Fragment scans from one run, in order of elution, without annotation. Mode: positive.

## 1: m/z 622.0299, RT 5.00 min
#mass/charge|I(rel)
83.030|0.03
104.105|0.04
151.006|0.03
227.928|0.03
232.923|0.05
247.934|0.04
248.916|0.04
252.940|0.04
289.944|0.13
331.954|0.04
352.931|0.05
393.970|0.06
475.994|0.03
477.991|0.06
540.019|0.11
563.229|0.05
584.176|0.05
622.029|1.00

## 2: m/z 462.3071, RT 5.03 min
#mass/charge|I(rel)
175.021|0.02
212.200|0.03
213.064|0.02
226.252|0.18
227.255|0.04
256.964|0.03
268.264|1.00
269.227|0.04
269.266|0.24
308.928|0.02
389.242|0.02

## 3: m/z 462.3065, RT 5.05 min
#mass/charge|I(rel)
83.085|0.05
117.071|0.04
142.001|0.05
143.088|0.05
159.122|0.04
166.046|0.05
189.129|0.05
226.250|0.15
226.976|0.04
227.254|0.08
244.940|0.05
257.220|0.04
258.998|0.05
268.264|1.00
269.270|0.16
279.120|0.05
393.146|0.05
415.181|0.07

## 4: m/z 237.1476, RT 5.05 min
#mass/charge|I(rel)
79.055|0.31
85.101|0.77
100.972|0.46
106.996|0.75
136.114|1.00
156.979|0.63
160.965|0.51
175.147|0.45
178.122|0.52
203.877|0.45
207.081|0.51
221.152|0.34
233.153|0.17
237.147|0.98

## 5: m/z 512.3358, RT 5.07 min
#mass/charge|I(rel)
76.038|0.11
125.001|0.08
132.961|0.07
135.120|0.07
157.017|0.08
179.903|0.06
184.073|1.00
185.078|0.09
192.826|0.08
224.152|0.07
259.299|0.07
261.043|0.09
271.028|0.08
362.108|0.06
398.811|0.07
398.928|0.07
474.280|0.06
512.341|0.59

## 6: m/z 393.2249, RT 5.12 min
#mass/charge|I(rel)
83.023|0.10
105.044|0.10
125.031|0.10
125.095|0.08
129.038|0.08
147.086|0.09
159.119|0.13
163.030|0.10
201.125|0.09
202.131|0.09
269.059|0.11
314.794|0.08
329.210|0.12
333.218|0.12
352.082|0.10
391.205|0.18
391.364|0.09
393.229|1.00

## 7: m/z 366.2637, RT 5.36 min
#mass/charge|I(rel)
79.053|0.07
85.028|0.18
91.054|0.07
105.070|0.15
169.078|0.07
180.915|0.09
188.103|0.07
188.864|0.07
193.099|0.10
193.120|0.07
245.985|0.09
280.157|0.11
304.164|0.07
315.231|0.07
348.232|0.08
350.207|0.07
364.150|0.09
366.267|1.00

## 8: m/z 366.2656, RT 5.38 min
#mass/charge|I(rel)
79.055|0.09
85.028|0.11
95.087|0.09
99.084|0.09
109.100|0.12
115.042|0.11
121.103|0.09
131.071|0.11
150.093|0.10
165.091|0.11
210.153|0.08
210.965|0.09
213.071|0.09
297.148|0.08
303.138|0.08
312.022|0.10
364.170|0.10
366.262|1.00

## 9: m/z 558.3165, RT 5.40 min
#mass/charge|I(rel)
97.064|0.12
104.108|0.08
111.907|0.08
146.983|0.20
181.048|0.09
184.071|0.22
334.913|0.08
335.259|0.10
336.275|0.11
375.254|0.13
418.872|0.11
429.222|0.11
449.172|0.08
474.064|0.09
476.336|0.11
499.245|0.26
501.208|0.08
558.319|1.00

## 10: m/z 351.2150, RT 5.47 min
#mass/charge|I(rel)
81.072|0.25
91.053|0.13
95.083|0.20
127.036|0.13
135.080|0.21
141.018|0.11
153.090|0.23
155.085|0.16
169.107|0.12
177.108|0.11
236.239|0.24
273.184|0.21
287.207|0.13
293.042|0.13
313.157|0.13
324.994|0.13
340.255|0.15
351.218|1.00

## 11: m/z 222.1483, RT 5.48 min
#mass/charge|I(rel)
97.969|0.06
117.071|0.06
120.048|0.09
121.085|0.10
145.087|0.11
149.023|1.00
162.125|0.11
163.046|0.11
163.087|0.10
176.054|0.10
176.144|0.26
177.054|0.50
188.035|0.09
201.078|0.13
202.998|0.09
203.106|0.13
209.016|0.12

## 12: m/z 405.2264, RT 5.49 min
#mass/charge|I(rel)
95.049|0.10
98.973|0.09
107.045|0.14
109.099|0.11
139.077|0.10
191.085|0.10
195.103|0.12
196.917|0.11
221.121|0.10
239.747|0.11
273.018|0.11
299.206|0.09
309.995|0.11
319.103|0.09
383.149|0.12
403.135|0.15
403.254|0.16
405.222|1.00

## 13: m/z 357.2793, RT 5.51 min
#mass/charge|I(rel)
81.068|0.08
83.085|0.06
91.055|0.08
95.086|0.12
133.101|0.08
173.132|0.09
197.146|0.07
201.162|0.08
203.173|0.07
209.155|0.07
215.183|0.09
233.029|0.07
235.174|0.09
247.171|0.08
257.229|0.09
337.209|0.06
355.185|0.07
357.281|1.00

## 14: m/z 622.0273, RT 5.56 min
#mass/charge|I(rel)
180.953|0.03
186.960|0.03
227.926|0.04
245.930|0.05
252.928|0.04
257.973|0.03
290.936|0.03
331.950|0.07
359.253|0.05
396.966|0.04
413.978|0.04
434.707|0.04
447.243|0.04
475.982|0.03
540.009|0.13
614.692|0.04
620.161|0.03
622.032|1.00

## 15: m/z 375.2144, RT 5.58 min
#mass/charge|I(rel)
117.067|0.08
128.062|0.08
142.077|0.09
159.117|0.14
165.077|0.11
175.069|0.08
184.941|0.08
187.146|0.08
189.093|0.08
210.970|0.10
219.096|0.09
223.154|0.08
241.095|0.08
298.942|0.09
355.265|0.15
356.271|0.08
373.191|0.12
375.216|1.00

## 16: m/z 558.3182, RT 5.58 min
#mass/charge|I(rel)
86.097|0.14
104.106|0.56
109.103|0.05
184.073|1.00
185.067|0.09
186.077|0.06
197.048|0.06
321.115|0.06
375.242|0.06
376.294|0.05
499.244|0.19
518.328|0.06
524.327|0.05
540.308|0.12
541.299|0.07
542.326|0.71
543.326|0.11
558.321|0.53

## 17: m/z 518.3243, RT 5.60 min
#mass/charge|I(rel)
104.105|0.62
107.084|0.19
124.999|0.13
159.097|0.13
166.060|0.13
184.073|0.96
223.152|0.09
241.132|0.11
311.103|0.09
395.215|0.16
410.701|0.10
421.187|0.09
439.236|0.10
470.856|0.11
494.732|0.14
500.278|0.33
507.501|0.13
518.326|1.00

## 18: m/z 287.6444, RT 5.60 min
#mass/charge|I(rel)
86.097|0.11
93.070|0.09
95.084|0.19
104.105|0.35
151.009|0.09
163.017|0.14
180.953|0.10
184.073|1.00
194.935|0.11
196.934|0.11
228.979|0.12
229.198|0.11
240.101|0.17
248.966|0.09
258.103|0.10
277.120|0.12
279.145|0.34
286.123|0.16

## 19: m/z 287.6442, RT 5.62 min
#mass/charge|I(rel)
92.060|0.54
95.086|0.53
104.110|1.00
105.070|0.49
109.106|0.51
112.992|0.83
120.087|0.55
123.115|0.85
153.993|0.49
155.008|0.50
165.132|0.60
166.164|0.53
186.076|0.60
193.047|0.50
225.132|0.53
228.967|0.50
240.106|0.53
279.148|0.53

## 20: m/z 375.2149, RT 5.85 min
#mass/charge|I(rel)
80.946|0.13
123.082|0.13
147.117|0.12
162.108|0.08
171.122|0.09
184.075|0.09
191.144|0.08
231.113|0.10
241.089|0.08
262.250|0.19
281.143|0.07
319.187|0.08
337.227|0.15
339.151|0.09
342.213|0.12
343.086|0.09
360.232|0.08
375.215|1.00

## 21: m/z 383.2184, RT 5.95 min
#mass/charge|I(rel)
95.089|0.05
120.085|0.06
126.052|0.04
162.053|0.04
219.035|0.05
251.059|0.04
269.110|0.05
272.102|0.06
285.091|0.05
319.115|0.06
327.176|0.05
342.049|0.05
343.235|0.05
348.202|0.05
365.211|0.27
381.203|0.84
381.263|0.06
383.221|1.00

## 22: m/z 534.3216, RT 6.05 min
#mass/charge|I(rel)
85.103|0.13
86.097|0.15
91.055|0.10
104.106|0.55
124.997|0.16
125.093|0.09
152.154|0.09
184.073|1.00
186.080|0.09
223.039|0.11
235.128|0.12
259.118|0.09
303.013|0.12
304.188|0.11
370.880|0.12
400.663|0.09
516.313|0.22
534.322|0.93

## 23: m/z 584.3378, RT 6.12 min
#mass/charge|I(rel)
104.106|0.14
157.019|0.10
173.081|0.10
184.073|1.00
203.974|0.07
283.149|0.08
319.134|0.08
365.185|0.11
378.910|0.08
430.100|0.07
457.052|0.10
491.098|0.08
525.019|0.10
529.055|0.07
539.171|0.09
566.340|0.26
568.333|0.23
569.343|0.18

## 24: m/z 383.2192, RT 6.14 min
#mass/charge|I(rel)
93.067|0.12
151.071|0.08
189.123|0.11
201.168|0.08
204.144|0.08
211.069|0.17
219.061|0.10
231.125|0.08
253.106|0.12
295.999|0.10
331.215|0.08
344.015|0.08
351.050|0.08
365.214|0.29
368.183|0.08
381.202|0.21
381.241|0.11
383.222|1.00

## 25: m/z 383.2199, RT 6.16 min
#mass/charge|I(rel)
119.085|0.22
141.069|0.10
149.134|0.11
155.061|0.11
171.077|0.11
196.128|0.12
215.106|0.14
217.060|0.14
221.115|0.12
224.005|0.15
240.166|0.12
247.147|0.11
250.804|0.10
308.992|0.10
342.421|0.11
378.238|0.13
381.129|0.14
383.219|1.00

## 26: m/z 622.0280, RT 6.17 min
#mass/charge|I(rel)
153.070|0.04
164.959|0.06
185.951|0.04
186.962|0.07
217.131|0.04
227.929|0.06
245.939|0.05
246.919|0.04
247.932|0.04
255.210|0.11
256.216|0.08
273.226|0.04
289.946|0.04
329.950|0.04
393.974|0.08
437.186|0.11
540.003|0.11
622.031|1.00

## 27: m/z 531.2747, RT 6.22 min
#mass/charge|I(rel)
81.033|0.02
118.086|0.05
119.085|1.00
120.089|0.07
129.056|0.02
133.066|0.20
134.066|0.02
135.080|0.05
263.129|0.17
264.131|0.03
397.202|0.07
398.205|0.03
415.216|0.02
437.187|0.02
531.270|0.14

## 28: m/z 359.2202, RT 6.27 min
#mass/charge|I(rel)
83.047|0.10
93.069|0.09
95.086|0.10
109.104|0.10
131.083|0.13
132.061|0.10
135.121|0.08
163.078|0.29
164.079|0.09
195.116|0.09
241.124|0.09
294.927|0.09
304.196|0.11
313.221|0.10
319.095|0.11
324.208|0.09
341.214|0.36
359.221|1.00

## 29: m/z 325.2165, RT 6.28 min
#mass/charge|I(rel)
117.071|0.26
119.086|0.19
130.081|0.24
163.075|0.19
169.106|0.27
173.132|0.18
195.115|0.31
199.146|0.22
211.151|0.28
213.159|0.18
214.026|0.18
231.137|0.20
263.187|0.24
287.202|0.19
291.191|0.23
307.182|0.23
323.106|0.18
325.217|1.00

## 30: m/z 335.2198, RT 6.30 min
#mass/charge|I(rel)
94.037|0.07
95.047|0.06
103.053|0.06
104.109|0.07
107.047|0.06
109.101|0.07
119.083|0.06
127.036|0.08
163.073|0.06
203.113|0.09
205.126|0.05
219.139|0.08
229.040|0.06
232.051|0.06
289.233|0.07
315.193|0.09
333.193|0.07
335.220|1.00

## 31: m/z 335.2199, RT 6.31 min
#mass/charge|I(rel)
134.061|0.06
147.085|0.05
161.132|0.05
181.124|0.07
189.125|0.05
221.039|0.06
229.130|0.06
239.098|0.05
239.129|0.06
245.091|0.07
255.099|0.05
255.174|0.05
294.913|0.06
299.208|0.04
301.090|0.06
317.157|0.05
323.084|0.06
335.218|1.00

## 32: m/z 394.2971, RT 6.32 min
#mass/charge|I(rel)
85.027|1.00
93.070|0.80
94.071|0.49
96.017|0.52
144.099|0.83
145.106|0.51
149.023|0.48
167.094|0.49
211.149|0.63
292.212|0.51
327.143|0.48
335.213|0.52
351.185|0.77
357.206|0.82
373.073|0.49
375.152|0.49
392.197|0.54
392.246|0.83

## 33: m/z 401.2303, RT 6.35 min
#mass/charge|I(rel)
95.018|0.08
120.969|0.11
164.982|0.06
181.127|0.07
201.077|0.09
213.027|0.06
252.273|0.06
292.084|0.06
292.152|0.09
297.181|0.06
299.092|0.07
304.255|0.25
326.213|0.06
355.192|0.08
383.201|0.07
387.192|0.08
399.211|0.11
401.233|1.00

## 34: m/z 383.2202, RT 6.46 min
#mass/charge|I(rel)
88.072|0.19
109.104|0.15
130.083|0.33
135.123|0.19
153.095|0.14
166.980|0.17
226.918|0.15
227.950|0.16
235.158|0.21
250.069|0.18
325.194|0.21
327.196|0.20
343.228|0.14
365.212|0.17
367.164|0.17
381.208|0.54
381.245|0.60
383.216|1.00

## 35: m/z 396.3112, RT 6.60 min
#mass/charge|I(rel)
83.085|0.06
85.027|0.25
95.088|0.08
137.131|0.10
184.071|0.09
199.074|0.06
231.068|0.06
263.033|0.08
269.002|0.05
269.119|0.06
295.027|0.05
307.192|0.08
314.151|0.06
325.168|0.08
334.140|0.15
335.949|0.06
380.223|0.06
396.310|1.00

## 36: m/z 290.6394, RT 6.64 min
#mass/charge|I(rel)
91.050|0.32
104.106|0.90
112.990|0.28
117.068|0.26
118.920|0.31
125.001|0.46
135.115|0.29
136.927|0.34
139.008|0.28
149.012|0.42
151.108|0.26
154.935|0.29
157.104|0.34
166.098|0.26
184.073|1.00
241.103|0.28
269.154|0.26
289.128|0.35

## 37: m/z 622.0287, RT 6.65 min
#mass/charge|I(rel)
104.106|0.07
146.979|0.03
167.024|0.03
183.985|0.03
184.071|0.08
268.987|0.04
282.275|0.03
307.186|0.03
322.277|0.05
351.961|0.07
352.949|0.05
391.981|0.03
413.976|0.04
477.990|0.09
540.006|0.11
558.021|0.03
602.007|0.05
622.030|1.00

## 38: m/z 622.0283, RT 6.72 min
#mass/charge|I(rel)
228.906|0.04
246.916|0.06
248.912|0.04
274.927|0.05
299.259|0.05
331.948|0.08
337.271|0.05
391.971|0.04
393.969|0.04
475.988|0.04
477.983|0.04
504.312|0.12
507.300|0.05
507.805|0.04
540.009|0.26
619.131|0.06
619.289|0.07
622.031|1.00

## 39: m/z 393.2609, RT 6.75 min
#mass/charge|I(rel)
111.079|0.04
145.099|0.03
158.070|0.03
192.957|0.04
224.981|0.04
225.055|0.03
231.067|0.04
302.187|0.04
308.032|0.03
317.141|0.05
353.163|0.04
355.172|0.05
370.220|0.04
373.130|0.03
391.204|0.05
391.237|0.05
391.275|0.05
393.262|1.00

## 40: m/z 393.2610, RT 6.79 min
#mass/charge|I(rel)
82.946|0.49
109.065|0.48
147.123|0.53
149.013|0.44
191.070|0.47
218.997|0.53
237.074|0.48
249.142|0.44
251.060|0.68
258.044|0.45
275.038|0.49
276.140|0.60
299.203|0.73
309.699|0.56
357.076|0.61
369.017|0.45
374.276|0.44
391.243|1.00

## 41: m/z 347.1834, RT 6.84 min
#mass/charge|I(rel)
85.028|0.06
95.083|0.10
179.145|0.11
184.070|0.07
215.183|0.08
221.991|0.06
255.177|0.06
263.133|0.06
285.283|0.08
286.971|0.06
291.125|0.09
297.989|0.07
307.104|0.06
328.152|0.06
331.255|0.09
345.164|0.06
345.247|0.08
347.182|1.00

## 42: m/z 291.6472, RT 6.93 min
#mass/charge|I(rel)
86.095|0.21
104.106|0.45
112.988|0.13
125.000|0.31
139.022|0.13
151.110|0.16
161.097|0.22
162.945|0.43
166.064|0.13
180.956|0.19
181.026|0.20
184.076|0.87
198.964|0.18
210.085|0.14
210.966|0.17
240.100|0.72
249.186|1.00
258.042|0.16

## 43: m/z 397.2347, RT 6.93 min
#mass/charge|I(rel)
145.052|0.05
149.124|0.04
159.115|0.07
167.167|0.05
184.071|0.07
223.050|0.04
292.112|0.04
309.206|0.04
311.200|0.04
312.298|0.04
323.237|0.05
331.269|0.04
349.114|0.05
351.126|0.04
374.142|0.05
379.309|0.05
395.221|0.06
397.233|1.00

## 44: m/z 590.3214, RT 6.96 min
#mass/charge|I(rel)
86.095|0.07
104.106|0.22
107.084|0.10
146.983|0.27
184.071|0.08
199.116|0.07
319.226|0.10
334.028|0.08
352.230|0.07
385.277|0.14
386.277|0.08
407.251|0.13
439.230|0.07
531.249|0.28
532.256|0.09
542.793|0.07
588.329|0.08
590.326|1.00

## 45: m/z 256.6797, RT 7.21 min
#mass/charge|I(rel)
101.014|0.22
115.034|0.16
125.134|0.16
127.033|1.00
129.027|0.19
131.162|0.16
148.913|0.21
170.061|0.25
171.022|0.27
183.919|0.18
186.105|0.25
221.032|0.20
223.097|0.21
237.149|0.26
237.185|0.17
248.179|0.31
251.156|0.21
252.159|0.18

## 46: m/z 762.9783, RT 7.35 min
#mass/charge|I(rel)
86.094|0.06
104.106|0.72
105.109|0.13
166.061|0.07
184.073|0.36
240.103|0.07
313.273|0.12
359.181|0.07
459.251|0.31
460.258|0.14
478.333|0.11
479.323|0.11
485.788|0.07
496.342|0.08
515.284|0.07
518.323|0.27
519.322|0.13
762.979|1.00

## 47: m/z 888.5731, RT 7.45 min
#mass/charge|I(rel)
104.106|0.40
120.084|0.07
146.983|0.18
184.071|0.14
339.281|0.06
459.247|0.18
460.243|0.11
469.280|0.08
480.333|0.06
485.260|0.23
486.273|0.08
496.342|0.07
518.261|0.06
518.324|0.30
542.318|0.10
544.343|1.00
545.345|0.21
546.331|0.07

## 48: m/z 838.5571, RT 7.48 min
#mass/charge|I(rel)
86.096|0.05
104.107|0.16
146.981|0.04
184.074|0.02
313.277|0.06
314.282|0.02
438.299|0.05
459.248|0.60
460.251|0.11
461.257|0.03
518.323|1.00
519.328|0.22
520.328|0.04
544.325|0.03

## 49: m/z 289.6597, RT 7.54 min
#mass/charge|I(rel)
95.087|0.37
104.105|0.50
125.001|0.37
130.999|0.18
178.918|0.25
181.030|0.23
184.072|0.80
196.927|0.23
198.970|0.19
226.076|0.17
237.991|0.24
240.098|1.00
241.102|0.32
252.958|0.25
256.007|0.62
276.026|0.18
279.164|0.21
288.128|0.18

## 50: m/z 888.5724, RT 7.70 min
#mass/charge|I(rel)
104.106|0.18
146.982|0.04
184.073|0.05
339.292|0.06
340.297|0.02
365.300|0.03
417.241|0.03
441.245|0.03
457.226|0.04
485.264|0.44
486.268|0.11
487.272|0.03
535.279|0.03
544.337|1.00
545.338|0.26
546.342|0.08
570.352|0.04
571.357|0.02

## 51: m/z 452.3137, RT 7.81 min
#mass/charge|I(rel)
86.095|0.05
132.101|0.07
184.071|0.13
280.298|0.68
281.305|0.14
294.164|0.08
298.314|0.21
299.313|0.10
302.670|0.08
303.170|0.11
347.229|0.08
359.188|0.07
365.231|0.08
378.271|0.06
399.320|0.06
409.275|0.09
434.307|0.10
452.316|1.00

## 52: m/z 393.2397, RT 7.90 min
#mass/charge|I(rel)
83.088|0.14
95.086|0.25
97.103|0.13
98.981|0.17
125.126|0.13
149.102|0.11
154.953|0.14
155.009|1.00
223.099|0.15
239.151|0.16
239.239|0.48
331.264|0.13
340.659|0.14
348.167|0.12
348.201|0.12
359.164|0.12
391.224|0.35
393.236|0.85

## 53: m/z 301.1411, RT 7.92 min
#mass/charge|I(rel)
93.068|0.08
95.085|0.06
118.985|0.05
121.102|0.04
131.086|0.04
145.098|0.04
153.127|0.04
156.099|0.04
175.147|0.10
184.069|0.04
201.131|0.07
212.155|0.05
228.983|0.04
249.107|0.04
273.156|0.06
285.217|0.06
291.168|0.07
301.143|1.00

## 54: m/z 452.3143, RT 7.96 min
#mass/charge|I(rel)
109.097|0.05
124.997|0.05
155.008|0.11
184.076|0.12
226.992|0.06
252.261|0.05
280.298|0.59
281.302|0.08
287.688|0.05
298.307|0.14
299.317|0.07
302.671|0.07
319.079|0.06
321.052|0.07
343.193|0.06
434.314|0.18
440.808|0.05
452.320|1.00

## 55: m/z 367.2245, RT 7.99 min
#mass/charge|I(rel)
81.068|0.04
116.067|0.04
125.024|0.04
133.101|0.04
175.149|0.05
181.119|0.04
186.135|0.03
249.101|0.04
259.041|0.04
314.150|0.04
327.230|0.18
349.216|1.00
349.275|0.04
350.211|0.17
351.219|0.05
365.191|0.11
365.230|0.42
367.227|0.43

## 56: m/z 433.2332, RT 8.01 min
#mass/charge|I(rel)
83.077|0.02
97.102|0.03
120.964|0.04
121.101|0.02
124.110|0.02
184.076|0.07
195.001|0.08
239.241|0.02
263.239|0.04
273.121|0.02
291.174|0.03
291.248|0.02
313.276|0.11
314.276|0.02
355.146|0.02
363.177|0.02
415.219|0.02
433.233|1.00

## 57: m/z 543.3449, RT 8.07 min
#mass/charge|I(rel)
86.097|0.25
95.083|0.04
104.106|0.09
109.102|0.03
124.999|0.04
146.982|0.99
180.956|0.03
184.074|0.10
198.970|0.03
240.098|0.06
267.268|0.05
285.273|0.06
341.306|1.00
342.305|0.14
487.279|0.45
488.287|0.11
540.397|0.04
543.346|0.33

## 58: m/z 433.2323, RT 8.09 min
#mass/charge|I(rel)
83.087|0.04
109.067|0.07
112.851|0.04
140.054|0.04
184.075|0.07
195.001|0.07
235.170|0.04
240.094|0.07
253.135|0.04
263.241|0.05
305.184|0.05
313.277|0.14
337.279|0.06
353.274|0.04
383.183|0.04
383.305|0.05
401.166|0.06
433.236|1.00

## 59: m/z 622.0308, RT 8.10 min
#mass/charge|I(rel)
104.107|0.07
122.058|0.07
184.074|0.07
204.056|0.04
245.940|0.06
269.933|0.04
283.021|0.04
319.215|0.05
334.965|0.04
341.306|0.05
371.973|0.04
452.984|0.05
475.994|0.08
501.293|0.08
540.010|0.04
546.287|0.05
620.394|0.15
622.031|1.00

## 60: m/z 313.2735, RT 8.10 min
#mass/charge|I(rel)
77.005|0.07
85.099|0.09
104.108|0.10
141.160|0.08
184.074|0.09
193.085|0.08
214.946|0.09
240.108|0.11
242.058|0.08
257.254|0.07
264.963|0.14
265.190|0.08
288.136|0.12
289.134|0.07
299.678|0.15
300.172|0.07
311.305|0.11
313.275|1.00

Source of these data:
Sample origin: Homo sapiens
Mass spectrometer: maXis 4G
Preparation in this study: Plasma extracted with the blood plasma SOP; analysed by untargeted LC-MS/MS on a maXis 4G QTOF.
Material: blood plasma
Clinical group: healthy
Project: Nobel twin study blood plasma
Keywords: blood, serum, twins, NAFLD, Cirrhosis
MassIVE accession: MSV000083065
